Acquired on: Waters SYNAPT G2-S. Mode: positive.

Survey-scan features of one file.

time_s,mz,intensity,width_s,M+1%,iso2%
827,275.164,1.2e4,55,-,-
827,303.304,6.2e3,194,-,-
827,265.252,4.8e3,119,-,-
827,327.252,4.6e3,61,-,-
830,312.325,1.0e4,367,-,-
830,471.286,9.7e3,261,-,-
830,653.571,6.7e3,70,-,-
830,747.572,6.5e3,18,-,-
830,769.600,5.7e3,64,-,-
830,254.248,5.7e3,154,-,-
830,433.331,4.7e3,41,-,-
830,569.381,3.5e3,32,-,-
830,121.101,3.4e3,69,-,-
833,604.504,1.2e4,73,-,-
833,709.536,1.1e4,73,46,-
833,300.290,9.6e3,177,-,-
833,589.530,9.4e3,23,-,-
833,638.571,6.3e3,32,-,-
833,397.295,5.9e3,136,-,-
833,724.606,5.6e3,70,-,-
833,411.349,4.4e3,20,-,-
833,749.533,4.2e3,49,-,-
833,141.163,4.0e3,32,-,-
833,743.576,3.8e3,52,-,-
833,652.585,3.8e3,12,-,-
833,612.555,3.5e3,15,-,-
833,175.148,3.4e3,289,-,-
836,605.511,1.2e4,73,41,-
836,494.565,8.0e3,40,-,-
836,485.302,6.7e3,122,-,-
836,729.564,6.7e3,69,59,-
836,745.540,6.3e3,78,-,-
836,564.643,4.8e3,35,-,-
836,605.477,4.3e3,23,-,-
836,677.474,3.5e3,23,-,-
839,483.368,9.5e3,110,-,-
839,761.581,7.5e3,20,-,-
839,366.373,6.4e3,148,-,-
839,943.698,6.1e3,52,-,-
839,777.548,4.6e3,96,-,-
